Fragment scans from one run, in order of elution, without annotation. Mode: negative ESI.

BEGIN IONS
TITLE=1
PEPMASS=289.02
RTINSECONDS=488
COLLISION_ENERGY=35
132.89 100
204.92 20
256.76 18
270.83 9
220.87 8
114.97 7
228.98 6
245.88 5
190.95 5
241.98 5
134.01 5
173.05 5
245.01 4
243.97 3
201.92 3
243.02 2
END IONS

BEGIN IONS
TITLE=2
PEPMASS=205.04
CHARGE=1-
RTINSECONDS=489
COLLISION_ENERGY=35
172.86 100
111.00 18
END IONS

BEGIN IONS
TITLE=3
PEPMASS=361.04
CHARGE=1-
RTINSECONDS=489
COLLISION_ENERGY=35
328.88 100
329.98 9
132.98 4
191.08 4
300.83 3
267.01 2
154.99 2
END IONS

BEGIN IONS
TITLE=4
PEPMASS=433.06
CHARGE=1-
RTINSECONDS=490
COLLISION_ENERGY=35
400.83 100
368.91 17
401.87 11
END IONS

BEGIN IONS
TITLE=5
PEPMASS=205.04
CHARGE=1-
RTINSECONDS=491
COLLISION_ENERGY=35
172.93 100
110.97 18
END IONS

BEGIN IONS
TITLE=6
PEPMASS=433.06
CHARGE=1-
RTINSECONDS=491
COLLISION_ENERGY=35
400.89 100
368.97 18
402.03 9
399.97 3
227.02 2
END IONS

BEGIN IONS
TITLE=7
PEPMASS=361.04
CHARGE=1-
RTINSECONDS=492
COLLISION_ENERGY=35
328.89 100
330.03 9
132.94 4
191.07 3
266.86 2
154.96 2
300.81 2
END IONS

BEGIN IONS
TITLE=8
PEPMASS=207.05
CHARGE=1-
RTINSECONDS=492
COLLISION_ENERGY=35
160.94 100
173.99 7
173.13 4
174.95 2
END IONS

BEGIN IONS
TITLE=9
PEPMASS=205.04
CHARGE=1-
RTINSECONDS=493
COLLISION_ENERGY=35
172.89 100
110.93 18
END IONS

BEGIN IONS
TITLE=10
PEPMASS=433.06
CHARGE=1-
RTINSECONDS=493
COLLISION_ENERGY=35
400.90 100
368.89 18
401.97 10
369.86 2
END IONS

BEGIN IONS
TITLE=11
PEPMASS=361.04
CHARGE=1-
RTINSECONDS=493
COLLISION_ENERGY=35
328.93 100
329.99 9
133.04 5
190.95 5
155.00 3
266.93 3
300.89 2
205.06 2
END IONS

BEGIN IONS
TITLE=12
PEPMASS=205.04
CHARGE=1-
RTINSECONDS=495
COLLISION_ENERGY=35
172.87 100
110.92 21
END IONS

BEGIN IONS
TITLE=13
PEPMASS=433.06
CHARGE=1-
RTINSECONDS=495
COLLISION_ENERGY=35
400.87 100
368.87 17
401.96 12
369.93 3
226.89 2
END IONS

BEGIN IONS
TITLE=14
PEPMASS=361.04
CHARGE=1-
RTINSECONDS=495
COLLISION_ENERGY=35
328.89 100
329.90 8
132.96 4
191.00 4
266.98 3
205.04 3
END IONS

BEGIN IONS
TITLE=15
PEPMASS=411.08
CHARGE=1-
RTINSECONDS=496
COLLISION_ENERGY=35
204.94 100
172.90 28
364.93 8
363.94 6
230.93 4
367.68 4
326.55 4
367.00 3
377.86 3
378.91 3
368.84 3
379.78 3
365.90 2
338.86 2
392.80 2
321.37 2
313.84 2
274.98 2
END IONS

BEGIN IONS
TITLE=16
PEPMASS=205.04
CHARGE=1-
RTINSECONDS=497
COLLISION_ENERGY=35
172.84 100
110.95 24
143.05 2
END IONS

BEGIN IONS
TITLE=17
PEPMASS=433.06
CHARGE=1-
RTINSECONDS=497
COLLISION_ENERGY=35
400.85 100
368.94 18
401.88 14
369.92 2
END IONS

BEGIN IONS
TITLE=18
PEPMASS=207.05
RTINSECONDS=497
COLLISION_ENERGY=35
160.90 100
173.87 8
172.99 5
112.02 3
174.88 3
END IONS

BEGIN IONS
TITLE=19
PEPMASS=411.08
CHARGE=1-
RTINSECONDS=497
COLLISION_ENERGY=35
204.96 100
172.89 29
364.87 6
365.99 5
313.82 5
339.00 4
319.97 4
326.14 3
379.92 3
394.06 3
366.93 3
392.90 3
363.91 2
230.80 2
368.00 2
378.80 2
326.94 2
321.94 2
END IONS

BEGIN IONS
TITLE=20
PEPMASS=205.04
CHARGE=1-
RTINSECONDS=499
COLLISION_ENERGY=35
172.82 100
110.95 28
142.98 3
END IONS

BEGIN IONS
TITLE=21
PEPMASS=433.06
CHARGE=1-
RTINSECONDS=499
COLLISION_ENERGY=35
400.88 100
368.92 15
401.97 13
400.26 7
205.05 3
369.99 3
226.87 3
END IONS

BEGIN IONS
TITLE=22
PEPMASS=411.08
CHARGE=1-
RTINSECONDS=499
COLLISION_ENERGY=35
204.85 100
172.86 26
231.00 8
363.87 8
326.87 7
366.04 6
378.90 5
364.73 5
313.81 4
338.61 4
392.74 4
377.79 3
274.95 3
367.98 3
379.79 2
367.18 2
END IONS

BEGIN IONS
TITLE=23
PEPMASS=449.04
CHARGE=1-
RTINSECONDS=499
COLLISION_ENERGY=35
416.73 100
384.88 14
417.86 9
204.93 7
414.77 3
END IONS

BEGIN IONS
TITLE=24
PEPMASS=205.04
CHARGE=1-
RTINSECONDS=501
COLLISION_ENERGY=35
172.81 100
110.93 32
143.03 3
174.00 2
END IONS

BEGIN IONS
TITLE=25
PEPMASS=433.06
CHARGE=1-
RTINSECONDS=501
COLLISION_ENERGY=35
400.90 100
368.89 14
401.88 10
205.07 3
369.99 2
END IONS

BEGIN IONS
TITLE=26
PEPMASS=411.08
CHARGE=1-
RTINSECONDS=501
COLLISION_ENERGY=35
204.84 100
172.97 22
364.81 11
366.96 8
365.81 8
378.85 6
363.89 5
313.82 5
339.11 5
327.00 5
230.91 4
321.89 4
368.04 4
323.96 4
377.84 3
294.98 3
339.93 3
292.84 3
335.05 2
320.96 2
320.04 2
201.76 2
327.89 2
290.07 2
392.95 2
274.83 2
END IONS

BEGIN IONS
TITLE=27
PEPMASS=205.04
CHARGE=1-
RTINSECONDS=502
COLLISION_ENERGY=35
172.87 100
110.99 35
143.05 4
END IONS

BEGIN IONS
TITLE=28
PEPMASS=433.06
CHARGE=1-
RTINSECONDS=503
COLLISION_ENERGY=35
400.91 100
368.86 15
401.90 13
205.00 4
227.03 2
END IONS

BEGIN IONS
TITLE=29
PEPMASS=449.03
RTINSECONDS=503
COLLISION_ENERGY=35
416.73 100
417.84 12
384.86 12
205.08 9
402.93 3
414.87 2
END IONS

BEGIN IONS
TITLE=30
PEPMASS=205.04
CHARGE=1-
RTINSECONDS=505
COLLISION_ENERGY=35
172.86 100
110.96 43
142.95 4
END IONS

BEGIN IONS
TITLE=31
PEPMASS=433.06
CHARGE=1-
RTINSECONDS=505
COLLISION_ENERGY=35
400.82 100
368.93 13
401.91 13
204.96 5
END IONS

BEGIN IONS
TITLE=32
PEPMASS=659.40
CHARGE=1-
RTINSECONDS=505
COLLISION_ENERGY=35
599.31 100
600.29 39
612.74 4
625.82 3
613.59 3
478.89 3
611.84 2
614.44 2
END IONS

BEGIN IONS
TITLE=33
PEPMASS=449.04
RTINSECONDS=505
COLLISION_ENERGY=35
416.76 100
417.76 15
416.00 14
384.82 13
204.93 13
402.83 3
401.88 3
344.87 3
447.20 2
172.93 2
END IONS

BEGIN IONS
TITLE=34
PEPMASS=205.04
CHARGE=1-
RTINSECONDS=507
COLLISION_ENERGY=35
172.89 100
110.94 45
143.01 4
174.01 2
112.00 2
END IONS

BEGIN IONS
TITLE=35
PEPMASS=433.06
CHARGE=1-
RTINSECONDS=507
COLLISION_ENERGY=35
400.89 100
368.88 14
402.00 11
205.01 6
226.95 2
347.95 2
386.87 2
END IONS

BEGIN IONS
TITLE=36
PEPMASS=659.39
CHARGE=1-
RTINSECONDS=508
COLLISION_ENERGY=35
599.29 100
600.35 38
613.06 4
626.73 3
613.84 2
611.81 2
625.69 2
END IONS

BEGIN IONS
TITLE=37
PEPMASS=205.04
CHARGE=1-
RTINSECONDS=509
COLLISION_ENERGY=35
172.85 100
110.93 51
142.97 5
173.91 3
111.95 2
158.99 2
END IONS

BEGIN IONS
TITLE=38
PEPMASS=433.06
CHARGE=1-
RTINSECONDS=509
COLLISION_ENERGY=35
400.88 100
401.98 13
368.86 11
204.96 7
347.95 4
348.99 3
364.92 2
386.91 2
226.96 2
369.89 2
END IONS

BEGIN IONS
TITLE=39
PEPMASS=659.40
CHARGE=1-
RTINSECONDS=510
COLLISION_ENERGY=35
599.30 100
600.26 31
613.67 4
612.59 3
627.56 2
611.64 2
END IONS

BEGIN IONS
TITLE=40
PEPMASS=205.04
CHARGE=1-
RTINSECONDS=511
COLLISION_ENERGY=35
172.84 100
110.93 56
143.04 5
112.02 3
158.96 2
173.88 2
END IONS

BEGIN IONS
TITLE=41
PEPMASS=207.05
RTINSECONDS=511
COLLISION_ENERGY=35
160.97 100
173.88 6
172.94 2
111.98 2
END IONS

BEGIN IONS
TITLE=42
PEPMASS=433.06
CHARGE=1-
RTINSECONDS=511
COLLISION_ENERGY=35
400.91 100
401.95 11
368.87 10
205.08 8
347.98 4
364.98 3
226.97 3
348.91 2
386.92 2
END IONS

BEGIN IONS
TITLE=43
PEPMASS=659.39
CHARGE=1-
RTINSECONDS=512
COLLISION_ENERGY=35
599.37 100
600.40 36
611.63 4
612.77 4
625.85 3
613.72 3
478.81 2
END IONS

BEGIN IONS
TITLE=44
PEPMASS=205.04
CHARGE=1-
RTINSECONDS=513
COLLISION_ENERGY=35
172.96 100
110.89 56
142.94 6
112.00 3
158.95 2
END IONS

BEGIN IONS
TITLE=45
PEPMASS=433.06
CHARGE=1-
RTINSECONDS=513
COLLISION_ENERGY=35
400.82 100
401.93 12
368.94 10
204.97 9
347.83 6
348.91 3
386.96 3
END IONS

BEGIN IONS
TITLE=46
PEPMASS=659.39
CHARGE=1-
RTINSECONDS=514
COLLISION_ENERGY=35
599.29 100
600.32 38
612.92 3
613.80 2
END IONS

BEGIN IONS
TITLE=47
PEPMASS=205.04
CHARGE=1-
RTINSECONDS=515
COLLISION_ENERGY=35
172.85 100
110.97 63
142.98 6
173.92 3
112.07 3
158.96 2
END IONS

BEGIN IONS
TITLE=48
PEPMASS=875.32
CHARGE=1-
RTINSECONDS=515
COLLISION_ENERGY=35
727.95 100
828.82 88
828.20 21
710.04 21
727.29 17
668.26 10
625.58 6
810.88 2
END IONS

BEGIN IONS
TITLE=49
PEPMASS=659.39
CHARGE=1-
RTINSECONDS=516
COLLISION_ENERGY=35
599.31 100
600.38 43
613.05 4
611.72 2
END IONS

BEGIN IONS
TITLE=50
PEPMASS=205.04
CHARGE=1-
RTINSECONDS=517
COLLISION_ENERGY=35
172.97 100
110.89 61
142.94 6
112.02 3
159.00 2
173.94 2
END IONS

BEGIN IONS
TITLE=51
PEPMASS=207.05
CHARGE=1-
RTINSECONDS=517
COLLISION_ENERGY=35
160.91 100
173.89 5
112.07 3
172.97 3
END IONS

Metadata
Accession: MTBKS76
